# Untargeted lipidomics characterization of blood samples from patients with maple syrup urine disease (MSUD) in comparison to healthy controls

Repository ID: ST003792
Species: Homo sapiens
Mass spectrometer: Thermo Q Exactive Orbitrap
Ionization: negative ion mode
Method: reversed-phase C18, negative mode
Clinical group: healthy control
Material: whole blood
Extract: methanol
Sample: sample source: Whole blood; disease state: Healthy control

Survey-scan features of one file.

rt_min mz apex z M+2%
3.09 836.5438 6.5e6 1 -
3.09 888.5659 1.6e6 1 10
3.09 647.4659 8.5e5 1 -
3.09 141.0156 4.6e5 - -
3.09 773.5821 4.1e5 - -
3.10 762.5307 8.3e6 1 21
3.10 673.4816 6.1e6 1 9
3.10 814.5599 3.0e6 1 -
3.12 863.5656 2.6e6 - -
3.12 913.5811 8.1e5 1 -
3.12 796.5492 3.7e5 1 -
3.12 778.5399 3.1e5 1 -
3.13 761.5815 1.1e8 1 12
3.13 788.5449 3.0e7 1 18
3.13 838.5599 1.2e7 1 -
3.13 1464.1480 5.7e6 1 43
3.13 687.5430 4.3e6 1 -
3.13 920.6317 2.9e6 1 18
3.13 699.4976 1.6e6 - -
3.13 1491.1081 1.4e6 1 50
3.13 723.4973 7.3e5 - -
3.13 737.5372 5.0e5 1 33
3.16 864.5756 8.9e6 1 -
3.16 787.5975 6.4e6 1 -
3.16 812.9703 1.2e6 2 -
3.16 799.9626 8.4e5 2 -
3.16 776.5482 8.0e5 1 -
3.17 840.5758 4.6e7 1 -
3.17 764.5965 4.7e6 1 -
3.17 802.5606 3.6e6 1 -
3.17 659.5139 3.4e6 1 9
3.17 712.4924 1.4e6 1 -
3.17 772.5498 9.4e5 1 -
3.17 826.5598 9.3e5 1 -
3.17 700.4987 8.7e5 1 -
3.17 890.5909 8.1e5 1 -
3.17 736.4926 7.8e5 1 -
3.17 852.5755 5.0e5 1 -
3.17 724.4976 4.9e5 - -
3.17 707.5017 4.9e5 - -
3.17 782.5343 4.8e5 1 -
3.17 694.4823 4.7e5 - -
3.17 822.5648 4.1e5 1 -
3.17 810.5665 3.3e5 - -
3.19 816.5762 1.4e8 1 -
3.19 738.5081 7.3e7 1 -
3.19 762.5076 2.7e7 1 -
3.19 866.5905 1.0e7 1 -
3.19 720.4975 8.6e6 - -
3.19 758.5789 6.2e6 - -
3.19 775.5974 4.3e6 1 -
3.19 311.1686 3.2e6 1 4
3.19 325.1842 3.1e6 1 -
3.19 339.1998 2.2e6 1 -
3.19 708.4985 1.7e6 - -
3.19 675.4973 1.5e6 1 -
3.19 141.0156 1.5e6 - -
3.19 743.5431 1.4e6 - -
3.19 820.5871 1.2e6 - -
3.19 297.1528 1.1e6 1 -
3.19 778.5615 9.9e5 1 -
3.19 768.5526 9.6e5 1 -
3.19 201.0247 9.3e5 1 15
3.19 756.5540 7.8e5 - -
3.19 774.5686 6.7e5 - -
3.19 696.4975 6.6e5 - -
3.19 770.5705 6.0e5 - -
3.19 234.9754 5.7e5 - -
3.19 158.9743 5.6e5 - -
3.19 898.5797 5.3e5 1 -
3.19 217.0024 4.4e5 - -
3.19 726.5090 4.2e5 - -
3.19 235.9733 4.0e5 - -
3.19 794.5308 3.8e5 1 -
3.19 265.1478 3.8e5 - -
3.19 811.5713 3.4e5 1 30
3.19 718.5998 3.3e5 1 -
3.19 798.5646 3.2e5 - -
3.19 735.5358 3.2e5 - -
3.21 714.5081 4.7e7 1 -
3.21 842.5902 3.4e7 1 -
3.21 764.5229 2.5e7 1 -
3.21 804.5750 2.2e6 1 20
3.21 367.3580 1.6e6 - -
3.21 702.5139 1.4e6 1 -
3.21 845.6010 8.0e5 - -
3.21 828.5745 7.8e5 1 -
3.21 722.6291 6.0e5 - -
3.23 792.5763 2.4e7 1 5
3.23 789.6129 1.9e7 1 13
3.23 741.5258 6.5e6 - -
3.23 746.5133 4.9e6 1 -
3.23 824.5812 3.7e6 1 -
3.23 830.5915 3.3e6 1 -
3.23 813.9780 3.0e6 2 -
3.23 800.5812 1.8e6 1 -
3.23 854.5913 1.1e6 1 -
3.23 715.5747 8.1e5 1 -
3.23 850.5966 6.6e5 1 -
3.23 718.5390 3.7e5 1 -
